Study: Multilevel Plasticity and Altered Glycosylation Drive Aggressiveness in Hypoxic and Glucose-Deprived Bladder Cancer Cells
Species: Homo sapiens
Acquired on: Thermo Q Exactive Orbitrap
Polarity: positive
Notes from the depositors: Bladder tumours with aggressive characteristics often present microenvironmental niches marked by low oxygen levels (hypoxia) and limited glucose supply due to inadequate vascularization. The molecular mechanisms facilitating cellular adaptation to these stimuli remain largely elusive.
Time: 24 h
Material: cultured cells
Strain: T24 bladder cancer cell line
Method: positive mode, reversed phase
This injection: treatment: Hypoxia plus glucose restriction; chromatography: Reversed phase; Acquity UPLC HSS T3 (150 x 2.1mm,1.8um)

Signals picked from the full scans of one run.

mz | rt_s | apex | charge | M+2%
171.035 | 336 | 6.6e4 | - | -
281.165 | 336 | 6.2e4 | - | -
109.077 | 336 | 6.1e4 | - | -
124.076 | 336 | 6.0e4 | - | -
221.017 | 336 | 5.9e4 | - | -
127.980 | 336 | 5.6e4 | - | -
89.503 | 336 | 5.0e4 | - | -
136.064 | 337 | 2.0e5 | - | -
225.110 | 337 | 8.8e4 | - | -
102.971 | 337 | 8.1e4 | - | -
258.897 | 337 | 8.0e4 | - | -
195.174 | 337 | 7.6e4 | - | -
91.025 | 337 | 6.9e4 | - | -
98.507 | 337 | 6.5e4 | - | -
98.539 | 337 | 6.3e4 | - | -
287.162 | 338 | 1.0e5 | - | -
255.159 | 338 | 1.0e5 | - | -
115.112 | 339 | 2.3e5 | - | -
182.992 | 339 | 1.6e5 | - | -
92.523 | 339 | 1.4e5 | - | -
255.214 | 339 | 1.2e5 | - | -
113.972 | 339 | 9.8e4 | - | -
79.019 | 339 | 8.9e4 | - | -
164.107 | 339 | 7.8e4 | - | -
297.926 | 339 | 6.9e4 | - | -
288.907 | 339 | 6.9e4 | - | -
114.961 | 339 | 6.5e4 | - | -
135.981 | 341 | 1.5e5 | - | -
113.960 | 341 | 1.2e5 | - | -
117.091 | 341 | 9.6e4 | - | -
109.011 | 341 | 6.3e4 | - | -
134.097 | 341 | 5.9e4 | - | -
137.998 | 342 | 2.5e5 | - | -
154.486 | 342 | 9.6e4 | - | -
401.874 | 342 | 9.3e4 | - | -
108.001 | 342 | 7.5e4 | - | -
195.020 | 342 | 7.3e4 | - | -
98.516 | 343 | 9.6e4 | - | -
158.949 | 343 | 7.1e4 | - | -
113.970 | 344 | 1.8e5 | - | -
110.024 | 344 | 1.3e5 | - | -
249.939 | 344 | 9.1e4 | - | -
219.973 | 344 | 7.2e4 | - | -
148.475 | 344 | 6.5e4 | - | -
317.115 | 346 | 2.8e5 | - | -
115.964 | 346 | 1.5e5 | - | -
126.005 | 346 | 9.5e4 | - | -
318.886 | 346 | 7.8e4 | - | -
125.991 | 346 | 6.6e4 | - | -
83.086 | 346 | 5.9e4 | - | -
171.138 | 347 | 2.5e5 | - | -
154.984 | 347 | 1.4e5 | - | -
299.183 | 347 | 9.0e4 | - | -
126.024 | 347 | 8.2e4 | - | -
102.062 | 347 | 8.2e4 | - | -
390.357 | 347 | 8.0e4 | - | -
125.981 | 347 | 7.8e4 | - | -
110.017 | 347 | 7.8e4 | - | -
105.034 | 347 | 7.4e4 | - | -
168.124 | 347 | 7.1e4 | - | -
84.102 | 347 | 5.3e4 | - | -
110.105 | 347 | 5.2e4 | - | -
528.498 | 348 | 7.0e4 | - | -
265.122 | 350 | 2.4e5 | - | -
240.068 | 350 | 9.4e4 | - | -
145.985 | 350 | 7.3e4 | - | -
167.982 | 350 | 6.7e4 | - | -
192.976 | 350 | 5.9e4 | - | -
153.983 | 350 | 4.9e4 | - | -
155.002 | 351 | 1.3e5 | - | -
232.968 | 351 | 1.2e5 | - | -
280.098 | 351 | 1.2e5 | - | -
153.011 | 351 | 1.2e5 | - | -
83.015 | 351 | 8.5e4 | - | -
370.026 | 351 | 7.5e4 | - | -
213.983 | 351 | 7.4e4 | - | -
156.138 | 351 | 7.0e4 | - | -
153.998 | 351 | 6.4e4 | - | -
102.039 | 351 | 6.3e4 | - | -
74.531 | 351 | 6.3e4 | - | -
168.010 | 351 | 5.2e4 | - | -
136.065 | 352 | 1.3e5 | - | -
171.959 | 352 | 1.0e5 | - | -
249.145 | 352 | 7.5e4 | - | -
416.849 | 352 | 6.9e4 | - | -
182.919 | 352 | 6.7e4 | - | -
165.127 | 352 | 6.6e4 | - | -
219.113 | 352 | 6.0e4 | - | -
84.061 | 352 | 5.2e4 | - | -
537.166 | 353 | 7.8e4 | - | -
164.126 | 353 | 7.7e4 | - | -
102.007 | 353 | 7.7e4 | - | -
186.185 | 353 | 7.2e4 | - | -
98.486 | 353 | 5.6e4 | - | -
90.009 | 355 | 2.6e5 | - | -
113.971 | 355 | 1.8e5 | - | -
130.492 | 355 | 6.3e4 | - | -
249.185 | 355 | 5.4e4 | - | -
211.169 | 356 | 6.7e4 | - | -
124.076 | 356 | 6.4e4 | - | -
129.127 | 356 | 6.2e4 | - | -
160.987 | 356 | 5.0e4 | - | -
136.031 | 357 | 1.7e5 | - | -
143.049 | 357 | 1.1e5 | - | -
393.740 | 357 | 7.5e4 | - | -
111.010 | 357 | 7.4e4 | - | -
198.185 | 357 | 6.6e4 | - | -
89.060 | 357 | 6.2e4 | - | -
179.143 | 357 | 6.1e4 | - | -
190.979 | 358 | 1.1e5 | - | -
141.965 | 358 | 7.6e4 | - | -
71.953 | 358 | 5.7e4 | - | -
126.990 | 360 | 3.3e5 | - | -
300.290 | 360 | 1.6e5 | - | -
123.049 | 360 | 6.9e4 | - | -
181.159 | 360 | 6.5e4 | - | -
171.006 | 361 | 1.8e5 | - | -
168.124 | 361 | 6.8e4 | - | -
149.060 | 361 | 5.4e4 | - | -
140.488 | 361 | 5.2e4 | - | -
158.036 | 362 | 2.1e5 | - | -
154.985 | 362 | 9.8e4 | - | -
163.491 | 362 | 8.2e4 | - | -
127.982 | 362 | 7.2e4 | - | -
253.180 | 362 | 7.2e4 | - | -
123.055 | 362 | 6.6e4 | - | -
284.295 | 362 | 6.3e4 | - | -
163.515 | 364 | 2.5e5 | - | -
179.540 | 364 | 1.9e5 | - | -
164.063 | 364 | 1.8e5 | - | -
144.021 | 364 | 1.4e5 | - | -
348.075 | 364 | 1.4e5 | - | -
299.923 | 364 | 1.3e5 | - | -
322.024 | 364 | 1.1e5 | - | -
401.874 | 364 | 9.8e4 | - | -
291.071 | 364 | 8.7e4 | - | -
283.075 | 364 | 7.9e4 | - | -
170.118 | 364 | 6.5e4 | - | -
149.953 | 364 | 6.3e4 | - | -
192.565 | 365 | 1.7e5 | - | -
181.057 | 365 | 1.4e5 | - | -
147.540 | 365 | 1.3e5 | - | -
143.002 | 365 | 8.6e4 | - | -
152.007 | 365 | 7.7e4 | - | -
108.045 | 365 | 7.2e4 | - | -
249.939 | 365 | 6.6e4 | - | -
166.023 | 366 | 1.1e5 | - | -
138.063 | 366 | 8.2e4 | - | -
316.321 | 366 | 7.2e4 | - | -
153.998 | 366 | 5.7e4 | - | -
136.065 | 367 | 1.9e5 | - | -
115.964 | 367 | 1.9e5 | - | -
163.991 | 367 | 1.4e5 | - | -
204.000 | 367 | 5.2e4 | - | -
136.016 | 369 | 1.7e5 | - | -
154.984 | 369 | 1.3e5 | - | -
113.960 | 369 | 1.1e5 | - | -
239.164 | 369 | 1.0e5 | - | -
125.982 | 369 | 7.3e4 | - | -
115.958 | 369 | 7.0e4 | - | -
214.040 | 369 | 6.6e4 | - | -
209.154 | 370 | 2.0e5 | - | -
415.211 | 370 | 1.5e5 | - | -
243.084 | 370 | 1.2e5 | - | -
149.133 | 370 | 8.2e4 | - | -
453.167 | 370 | 6.5e4 | - | -
281.165 | 370 | 6.3e4 | - | -
170.154 | 370 | 5.2e4 | - | -
404.337 | 372 | 7.7e4 | - | -
528.498 | 372 | 7.6e4 | - | -
109.076 | 372 | 6.6e4 | - | -
125.991 | 372 | 5.0e4 | - | -
200.996 | 374 | 2.4e5 | - | -
228.196 | 374 | 6.0e4 | - | -
82.020 | 374 | 5.5e4 | - | -
99.014 | 375 | 3.2e5 | - | -
302.305 | 375 | 1.0e5 | - | -
211.169 | 375 | 7.0e4 | - | -
248.143 | 375 | 6.6e4 | - | -
159.117 | 375 | 6.3e4 | - | -
272.934 | 375 | 6.2e4 | - | -
232.929 | 375 | 5.9e4 | - | -
304.300 | 376 | 3.3e5 | - | -
115.964 | 376 | 2.1e5 | - | -
329.933 | 376 | 9.8e4 | - | -
91.025 | 376 | 7.0e4 | - | -
229.893 | 376 | 6.5e4 | - | -
167.070 | 376 | 6.4e4 | - | -
206.118 | 376 | 6.0e4 | - | -
333.110 | 378 | 2.7e5 | - | -
251.000 | 378 | 2.6e5 | - | -
348.990 | 378 | 2.0e5 | - | -
295.154 | 378 | 1.8e5 | - | -
350.987 | 378 | 1.7e5 | - | -
252.997 | 378 | 1.7e5 | - | -
446.326 | 378 | 1.7e5 | - | -
136.017 | 378 | 1.6e5 | - | -
364.964 | 378 | 1.3e5 | - | -
301.162 | 378 | 1.2e5 | - | -
174.992 | 378 | 7.5e4 | - | -
